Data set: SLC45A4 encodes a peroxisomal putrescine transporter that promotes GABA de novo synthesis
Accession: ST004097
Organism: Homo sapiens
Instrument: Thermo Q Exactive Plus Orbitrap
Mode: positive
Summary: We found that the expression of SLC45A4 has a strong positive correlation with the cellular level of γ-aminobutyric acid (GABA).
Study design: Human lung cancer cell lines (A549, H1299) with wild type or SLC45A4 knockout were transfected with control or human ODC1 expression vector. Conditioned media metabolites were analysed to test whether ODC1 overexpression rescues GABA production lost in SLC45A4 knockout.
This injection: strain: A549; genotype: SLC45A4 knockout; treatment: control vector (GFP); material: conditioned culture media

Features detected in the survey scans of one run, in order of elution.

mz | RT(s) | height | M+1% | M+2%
663.453 | 1103 | 1.5e5 | - | -
721.507 | 1103 | 1.5e5 | 52 | -
686.201 | 1105 | 6.7e4 | - | -
685.203 | 1107 | 8.9e4 | - | -
684.203 | 1108 | 1.3e5 | - | -
172.170 | 1109 | 4.0e4 | - | -
158.190 | 1109 | 5.9e4 | - | -
624.236 | 1109 | 5.6e4 | - | -
628.374 | 1118 | 7.1e4 | 43 | -
216.979 | 1118 | 4.4e4 | - | -
758.221 | 1118 | 1.7e5 | - | -
759.222 | 1119 | 1.2e5 | 76 | -
214.984 | 1120 | 1.1e5 | - | -
302.196 | 1120 | 4.2e4 | - | -
180.982 | 1121 | 5.1e4 | - | -
761.220 | 1121 | 4.5e4 | - | -
257.190 | 1121 | 4.4e4 | - | -
700.254 | 1122 | 7.1e4 | - | -
240.087 | 1122 | 7.0e4 | - | -
698.255 | 1125 | 1.5e5 | 70 | -
250.180 | 1126 | 4.0e4 | - | -
243.064 | 1128 | 8.4e4 | - | -
326.196 | 1129 | 4.4e4 | - | -
182.190 | 1130 | 1.1e5 | - | -
191.164 | 1132 | 4.1e4 | - | -
279.074 | 1133 | 1.5e5 | - | -
834.239 | 1134 | 7.0e4 | 52 | -
237.159 | 1134 | 5.3e4 | - | -
832.240 | 1134 | 9.2e4 | - | -
833.241 | 1136 | 7.0e4 | - | -
161.046 | 1136 | 3.9e4 | - | -
217.083 | 1137 | 4.8e4 | - | -
144.175 | 1139 | 7.7e4 | - | -
216.099 | 1139 | 3.8e4 | - | -
468.139 | 1140 | 4.0e4 | - | -
302.090 | 1140 | 4.9e4 | - | -
774.272 | 1140 | 4.4e4 | - | -
773.274 | 1142 | 6.0e4 | - | -
284.295 | 1142 | 6.6e4 | - | -
200.057 | 1142 | 5.0e4 | - | -
